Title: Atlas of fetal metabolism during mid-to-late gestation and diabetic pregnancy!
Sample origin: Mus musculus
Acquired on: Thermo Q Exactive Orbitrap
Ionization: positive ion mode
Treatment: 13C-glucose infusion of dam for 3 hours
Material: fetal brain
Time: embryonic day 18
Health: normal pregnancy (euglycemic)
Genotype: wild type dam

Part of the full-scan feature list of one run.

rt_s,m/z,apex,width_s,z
202,230.1012,1.1e4,26,-
202,314.1776,9.5e3,29,-
205,220.0818,1.2e5,48,1
205,461.2083,1.2e5,39,1
205,184.0961,1.0e5,58,1
205,264.0806,4.6e4,35,-
205,165.0856,2.1e4,45,-
205,220.1596,2.0e4,29,-
205,434.0366,2.0e4,103,-
205,220.0993,1.7e4,32,-
205,259.0760,1.6e4,26,-
205,134.0596,1.5e4,16,-
205,271.1125,1.5e4,29,-
205,191.1020,1.3e4,39,-
205,238.1791,1.3e4,64,-
205,242.0583,1.2e4,23,-
205,231.0832,1.1e4,20,-
205,104.0593,1.0e4,26,-
205,230.1739,1.0e4,32,-
208,217.0812,1.0e5,48,1
208,479.1897,8.4e4,42,1
208,257.1118,5.6e4,39,-
208,276.1945,4.4e4,236,-
208,235.1165,2.8e4,211,-
208,239.0631,1.8e4,39,-
208,251.0765,1.7e4,26,-
208,122.0809,1.3e4,84,-
208,480.2291,1.2e4,36,-
212,390.2215,3.4e4,45,-
212,269.0996,2.7e4,39,-
212,98.0231,2.5e4,48,-
212,346.0715,2.2e4,45,-
212,175.1071,2.1e4,67,-
212,135.0299,2.0e4,36,-
212,174.1270,1.6e4,90,-
212,173.0915,1.6e4,106,-
212,279.1002,1.4e4,106,-
212,243.1363,1.3e4,68,-
212,427.1529,1.3e4,42,-
212,229.1982,1.3e4,45,-
212,384.2190,1.2e4,74,-
212,180.0437,1.2e4,38,-
212,231.1151,1.1e4,29,-
212,268.1175,1.0e4,20,-
215,220.1532,1.2e5,23,1
215,114.0545,9.9e4,19,-
215,192.0858,8.7e4,38,1
215,182.0554,7.7e4,45,-
215,220.0783,6.0e4,22,-
215,90.0552,6.0e4,48,-
215,242.1117,5.9e4,45,-
215,324.0899,5.6e4,48,-
215,245.0942,5.5e4,45,1
215,212.0798,4.0e4,106,-
215,220.1433,4.0e4,16,-
215,220.1025,3.8e4,45,-
215,234.9814,3.3e4,38,-
215,323.0937,1.8e4,42,-
215,346.1591,1.7e4,58,-
215,255.1438,1.7e4,36,-
215,274.2726,1.2e4,61,-
215,469.1939,1.1e4,26,-
215,172.0597,1.1e4,39,-
218,182.0474,5.7e4,42,-
218,342.2005,4.5e4,73,-
218,220.0960,4.1e4,29,-
218,246.1438,2.3e4,45,-
218,205.1177,2.2e4,51,-
218,311.1255,1.6e4,48,-
218,195.0959,1.5e4,26,-
221,146.0806,1.5e5,45,1
221,190.0137,9.7e4,32,-
221,211.9956,7.8e4,35,-
221,200.0910,7.5e4,42,-
221,185.0584,6.5e4,32,-
221,220.0849,4.4e4,35,-
221,126.0216,3.7e4,35,-
221,126.0658,3.2e4,42,-
221,220.0278,2.5e4,22,-
221,271.0908,2.0e4,35,-
221,355.1706,1.9e4,19,-
221,206.0474,1.8e4,84,-
221,176.0698,1.7e4,29,-
221,135.0751,1.5e4,29,-
221,214.0678,1.4e4,29,-
221,164.0822,1.2e4,41,-
221,331.0005,1.1e4,48,-
224,171.0757,1.4e5,45,1
224,219.1411,1.3e5,45,-
224,215.1382,9.4e4,29,-
224,218.1014,6.8e4,48,-
224,401.1003,6.5e4,32,-
224,220.1439,6.3e4,32,1
224,423.0821,5.1e4,38,-
224,186.0752,2.6e4,51,-
224,139.0418,2.5e4,29,-
224,227.9694,2.2e4,35,-
224,258.1688,2.1e4,32,-
224,293.0762,1.5e4,22,-
224,188.0369,1.4e4,16,-
224,136.0442,1.4e4,19,-
224,205.9874,1.2e4,19,-
224,124.0390,1.1e4,26,-
224,392.2853,9.7e3,48,-
228,333.1752,8.2e4,22,-
228,144.0650,7.8e4,61,-
228,146.1170,4.9e4,42,-
228,114.0615,3.7e4,13,-
228,174.0753,2.8e4,118,-
228,137.0584,2.4e4,35,-
228,152.0560,1.9e4,25,-
228,151.0860,1.4e4,77,-
231,115.0864,6.8e4,19,-
231,276.1792,5.7e4,83,-
231,227.1239,5.5e4,22,-
231,136.0477,4.2e4,35,-
231,253.0919,4.0e4,38,-
231,302.3039,3.5e4,35,-
231,300.2882,3.2e4,29,-
231,365.2051,2.6e4,240,-
231,252.0888,2.4e4,38,-
231,100.1121,2.0e4,217,-
231,95.0605,1.9e4,153,-
231,283.1386,1.9e4,42,-
231,347.1478,1.6e4,25,-
231,334.1117,1.6e4,35,-
231,115.0581,1.4e4,35,-
231,213.1117,1.1e4,48,-
234,325.1523,1.2e5,29,1
234,212.0835,1.1e5,119,-
234,103.0541,7.4e4,13,-
234,149.0802,5.8e4,35,-
234,152.0371,3.8e4,38,-
234,326.1444,3.7e4,29,-
234,279.1300,2.7e4,29,-
234,410.1723,1.7e4,22,-
234,141.0834,1.6e4,25,-
234,156.0648,1.5e4,41,-
234,198.0424,1.3e4,22,-
234,189.0862,1.2e4,29,-
237,385.1950,1.3e5,25,1
237,181.0521,1.1e5,35,-
237,188.0673,8.3e4,19,-
237,115.0630,6.7e4,35,-
237,355.0915,5.9e4,25,-
237,228.2676,4.7e4,45,-
237,166.1134,4.6e4,19,-
237,131.0488,4.3e4,22,-
237,212.1078,4.0e4,64,-
237,207.1123,3.1e4,25,-
237,204.0412,2.7e4,16,-
237,346.1302,2.7e4,16,-
237,437.1676,2.6e4,28,-
237,180.0319,2.2e4,32,-
237,244.0624,2.2e4,22,-
237,421.1354,2.0e4,32,-
237,262.1918,1.7e4,48,-
237,377.1589,1.6e4,19,-
237,114.0715,1.6e4,25,-
237,282.2202,1.5e4,96,-
237,478.2522,1.5e4,13,-
237,262.1425,1.5e4,112,-
237,216.1222,1.1e4,42,-
240,228.2311,1.5e5,41,1
240,404.2160,1.4e5,25,1
240,212.1256,1.2e5,25,-
240,331.1634,1.1e5,19,1
240,212.1043,1.0e5,162,-
240,167.0829,1.0e5,22,-
240,413.1217,8.1e4,45,1
240,149.0592,7.3e4,22,-
240,210.0494,7.2e4,28,-
240,382.1985,6.8e4,101,1
240,212.1027,6.7e4,105,-
240,114.0785,5.7e4,25,-
240,190.0856,5.7e4,22,-
240,118.0649,4.9e4,22,-
240,352.1220,4.5e4,44,-
240,333.1096,4.4e4,19,-
240,138.0543,4.4e4,28,-
240,336.1904,4.1e4,28,-
240,128.0703,3.6e4,67,-
240,248.0628,3.2e4,31,-
240,383.1793,2.9e4,22,-
240,339.1393,2.5e4,22,-
240,548.2940,2.4e4,19,-
240,91.0538,2.4e4,28,-
240,107.0490,2.0e4,19,-
240,77.0383,1.9e4,16,-
240,624.2076,1.9e4,38,-
240,317.1525,1.4e4,102,-
240,240.1695,1.4e4,51,-
240,391.1454,1.3e4,19,-
240,142.0625,1.2e4,22,-
240,129.0655,1.1e4,67,-
240,256.1741,1.1e4,31,-
240,297.1583,1.1e4,38,-
243,166.0640,1.5e5,35,1
243,212.0637,8.3e4,51,-
243,167.0751,8.0e4,32,-
243,170.0916,6.8e4,35,-
243,227.1378,5.7e4,45,-
243,472.1794,3.2e4,16,-
243,456.0633,2.6e4,19,-
243,517.2000,2.3e4,19,-
243,166.1029,2.3e4,16,-
243,374.1036,2.1e4,38,-
243,169.1329,1.9e4,208,-
243,114.0578,1.7e4,25,-
243,231.1425,1.6e4,125,-
243,360.1180,1.6e4,29,-
243,541.1445,1.5e4,25,-
243,113.0596,1.5e4,29,-
243,225.1337,1.4e4,125,-
243,172.1092,1.3e4,22,-
243,239.1014,1.2e4,13,-
243,318.1893,1.1e4,32,-
247,478.1443,1.6e5,32,1
247,166.1062,1.3e5,38,-
247,245.0757,7.4e4,32,-
247,330.0581,6.0e4,35,-
247,184.1170,4.5e4,32,-
247,166.1156,4.4e4,22,-
247,212.0744,4.0e4,45,-
247,212.1184,3.3e4,54,-
247,166.1005,3.3e4,28,-
247,247.0911,3.2e4,32,-
247,454.1172,3.2e4,22,-
247,158.0956,3.0e4,57,-
247,301.1378,2.9e4,31,-
247,203.1018,2.8e4,77,-
247,212.1351,2.8e4,122,-
247,271.1387,2.8e4,38,-
247,329.0825,2.7e4,35,-
247,166.0493,2.1e4,67,-
247,332.1838,2.1e4,207,-
247,371.0302,1.7e4,22,-
247,254.1223,1.7e4,25,-
247,288.1176,1.5e4,13,-
247,411.1711,1.4e4,13,-
247,183.0678,1.3e4,19,-
247,225.0532,1.1e4,16,-
250,166.0276,8.1e4,32,-
250,113.0345,5.9e4,35,-
250,269.0730,5.2e4,32,-
250,212.1141,4.8e4,54,-
250,139.0973,3.0e4,19,-
250,267.0574,2.6e4,32,-
250,322.1049,2.6e4,22,-
250,212.0515,2.6e4,70,-
250,252.1238,2.1e4,16,-
250,114.0742,1.7e4,25,-
250,332.1435,1.2e4,16,-
250,238.1789,1.2e4,38,-
253,154.1067,1.3e5,26,-
253,176.0910,5.4e4,93,-
253,480.1606,4.1e4,29,-
253,119.0700,3.1e4,26,-
253,193.1328,2.5e4,286,-
253,289.0391,2.4e4,35,-
253,258.0796,2.1e4,26,-
256,250.1034,6.4e4,22,-
256,137.0026,3.6e4,29,-
256,362.1188,3.0e4,19,-
256,208.0977,2.5e4,12,-
256,194.0473,2.3e4,26,-
256,178.0854,2.2e4,29,-
256,164.0734,1.5e4,25,-
256,210.1124,1.3e4,25,-
259,212.0607,1.4e5,119,-
259,212.0840,1.1e5,51,-
259,212.0858,1.1e5,29,-
259,137.0280,1.0e5,29,-
259,158.0806,8.1e4,54,-
259,137.0409,6.3e4,19,-
259,233.1120,6.1e4,32,-
259,137.0645,5.2e4,22,-
259,275.1587,4.0e4,22,-
259,601.3312,3.4e4,38,1
259,137.0383,3.2e4,22,-
259,200.1272,2.6e4,42,-
259,320.0949,2.1e4,41,-
259,201.1227,1.5e4,28,-
259,171.0876,1.4e4,54,-
262,193.0940,1.7e5,89,-
262,138.0423,1.6e5,26,-
262,200.2365,1.3e5,41,1
262,267.1325,1.3e5,38,-
262,148.0961,9.3e4,32,-
262,307.1496,9.0e4,35,-
262,154.0717,5.0e4,22,-
262,129.1020,4.2e4,16,-
262,188.0910,4.2e4,51,-
262,253.1281,2.4e4,32,-
262,168.0760,2.1e4,35,-
262,394.1870,2.0e4,89,-
262,232.1282,2.0e4,38,-
262,250.0785,1.8e4,16,-
262,119.0350,1.8e4,16,-
262,505.2182,1.6e4,19,-
262,226.1063,1.4e4,109,-
262,110.0712,1.2e4,19,-
266,222.1065,1.7e5,32,1
266,132.0607,1.2e5,16,-
266,132.1197,1.1e5,16,-
266,212.1111,8.2e4,26,-
266,186.0866,5.8e4,35,-
266,273.0828,5.4e4,29,-
266,364.1345,5.2e4,32,-
266,200.0535,3.9e4,29,-
266,161.0914,3.6e4,26,-
266,184.0593,2.9e4,38,-
266,207.1048,2.7e4,32,-
266,350.1425,2.7e4,32,-
266,326.1793,2.4e4,29,-
266,132.2226,2.4e4,38,-
266,178.0348,1.8e4,128,-
266,415.2091,1.8e4,32,-
266,137.0357,1.6e4,26,-
266,122.0809,1.3e4,32,-
269,231.0729,1.6e5,29,1
269,192.0646,1.2e5,22,-
269,350.1901,8.6e4,29,1
269,345.1288,8.5e4,22,1
269,136.0751,4.1e4,26,-
269,173.1277,3.7e4,54,-
269,269.1360,3.6e4,26,-
269,353.1999,3.5e4,23,-
269,346.1088,3.4e4,29,-
269,371.2351,3.4e4,51,-
269,258.0934,3.4e4,32,-
269,176.0650,3.3e4,29,-
269,179.0629,3.3e4,239,-
269,322.1590,3.2e4,35,-
269,243.1692,2.7e4,29,-
269,292.1011,2.0e4,23,-
269,439.1833,1.6e4,19,-
269,268.0906,1.6e4,19,-
269,279.1001,1.6e4,13,-
269,235.1681,1.5e4,32,-
269,387.1512,1.4e4,23,-
272,132.1066,1.7e5,41,-
272,76.0760,1.6e5,32,-
272,200.1751,9.2e4,22,-
272,132.0948,7.9e4,47,-
272,197.0773,5.9e4,22,-
272,198.0865,5.9e4,35,-
272,324.1272,5.5e4,41,-
272,420.1774,4.6e4,26,-
272,144.1194,4.4e4,26,-
272,257.0522,3.4e4,29,-
272,311.0384,3.3e4,29,-
272,321.0403,3.2e4,32,-
272,144.0840,2.7e4,23,-
272,152.0699,2.6e4,19,-
272,144.1062,2.4e4,26,-
272,131.9804,2.3e4,32,-
272,203.8887,2.2e4,22,-
272,452.1654,1.9e4,28,-
272,268.1876,1.5e4,19,-
272,325.1418,1.3e4,26,-
275,204.0940,1.3e5,19,-
275,187.1069,1.1e5,32,-
275,205.1199,9.8e4,16,-
275,132.0873,8.7e4,41,-
275,204.1092,8.5e4,22,-
275,190.0815,8.2e4,25,-
275,244.0882,6.5e4,32,-
275,413.1392,6.2e4,29,-
275,514.3100,5.9e4,29,-
275,204.1467,4.3e4,25,-
275,204.1637,4.0e4,16,-
275,370.1136,4.0e4,41,-
275,122.0687,3.5e4,25,-
275,377.1158,3.2e4,26,-
275,455.2209,2.7e4,29,-
275,210.0783,2.4e4,32,-
275,399.0170,2.4e4,26,-
275,353.1047,2.0e4,16,-
275,342.3094,2.0e4,16,-
275,446.1656,1.7e4,32,-
279,370.2317,1.7e5,41,-
279,132.1055,1.3e5,35,-
279,132.0908,7.5e4,23,-
279,132.1429,6.9e4,38,-
279,122.0750,6.8e4,25,-
279,145.0489,5.4e4,38,-
279,206.1388,5.2e4,22,-
279,132.1098,4.1e4,29,-
279,186.1230,2.5e4,83,-
279,204.3547,2.4e4,28,-
279,274.0907,2.2e4,29,-
279,388.1327,2.1e4,35,-
279,121.0861,2.0e4,25,-
279,444.2681,1.9e4,26,-
279,299.1698,1.6e4,19,-
282,132.0967,1.7e5,41,-
282,202.1178,1.2e5,35,-
282,132.1416,1.2e5,22,-
282,85.0279,8.6e4,32,-
